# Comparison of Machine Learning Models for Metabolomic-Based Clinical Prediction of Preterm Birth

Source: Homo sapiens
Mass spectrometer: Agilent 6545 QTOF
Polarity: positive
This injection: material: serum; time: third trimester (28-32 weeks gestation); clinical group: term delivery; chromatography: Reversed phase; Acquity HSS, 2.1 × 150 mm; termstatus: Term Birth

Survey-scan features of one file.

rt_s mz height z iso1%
277 347.166 2.2e3 1 18
277 586.859 1.1e3 - -
277 143.060 8.3e2 - -
277 118.051 6.6e2 - -
277 313.152 6.0e2 - -
277 128.107 3.6e3 1 9
277 150.089 3.3e3 - -
277 239.070 2.5e3 - -
277 174.091 1.9e3 - -
277 138.062 9.7e2 - -
277 968.554 7.4e2 - -
278 104.044 2.3e3 - -
278 58.065 1.7e3 - -
278 337.211 9.1e2 - -
278 245.086 6.4e2 - -
278 211.143 3.1e3 - -
279 265.104 1.3e3 - -
279 451.249 1.1e3 - -
279 221.078 8.6e2 - -
279 805.449 7.6e2 - -
279 454.284 5.8e2 - -
279 475.323 1.3e3 - -
279 139.075 1.2e3 - -
279 97.065 9.6e2 - -
279 842.476 7.1e2 - -
279 135.081 6.8e2 - -
279 694.893 5.9e2 - -
279 143.069 5.9e2 - -
279 669.870 5.6e2 - -
279 664.878 6.5e2 - -
279 689.399 5.8e2 - -
279 234.121 5.7e2 - -
279 661.375 5.6e2 2 52
280 469.277 1.5e3 1 28
280 652.883 7.9e2 2 103
280 137.096 7.7e2 - -
280 205.044 6.5e2 - -
280 183.063 2.3e3 - -
280 385.242 1.4e3 - -
280 664.377 1.2e3 - -
280 931.547 8.9e2 - -
280 212.098 8.5e2 - -
280 672.376 6.1e2 - -
280 307.099 5.7e2 - -
281 527.315 6.6e2 - -
281 233.114 1.5e3 - -
281 641.892 1.2e3 - -
281 400.219 6.8e2 - -
281 465.280 5.7e2 - -
281 679.391 5.6e2 2 114
281 697.927 7.9e2 - -
281 286.237 3.2e3 1 17
281 221.112 1.2e3 - -
281 273.130 1.2e3 - -
281 720.412 1.0e3 - -
281 660.874 6.4e2 - -
282 663.874 1.4e3 - -
282 127.074 9.9e2 - -
282 531.801 8.1e2 2 66
282 279.119 6.1e2 - -
282 283.151 2.1e3 1 16
282 350.224 2.1e3 2 39
282 699.441 2.0e3 1 41
282 163.549 2.0e3 - -
282 261.156 1.7e3 - -
282 672.879 1.4e3 2 60
282 642.392 9.8e2 - -
282 143.036 9.6e2 - -
282 671.874 8.9e2 - -
282 291.080 6.7e2 - -
282 189.051 6.5e2 - -
282 289.102 5.9e2 - -
282 680.391 5.9e2 - -
282 916.519 5.6e2 - -
282 217.143 3.1e3 - -
282 622.355 1.1e3 1 53
282 169.086 1.1e3 - -
282 369.198 9.2e2 2 42
282 137.054 8.3e2 - -
282 112.533 7.3e2 - -
282 695.403 6.3e2 - -
282 670.881 6.2e2 - -
282 213.073 6.1e2 - -
282 750.928 6.0e2 - -
283 471.736 3.3e3 2 54
283 728.413 1.8e3 2 69
283 211.131 1.2e3 - -
283 143.117 8.6e2 - -
283 250.143 8.3e2 - -
283 298.128 5.7e2 - -
283 719.408 1.9e3 2 65
283 775.445 1.5e3 - -
283 727.410 1.0e3 2 73
283 806.461 8.1e2 - -
283 615.346 6.7e2 - -
283 335.135 4.5e3 1 17
283 238.180 2.7e3 - -
283 103.054 1.6e3 - -
283 587.337 8.9e2 - -
283 733.424 8.8e2 - -
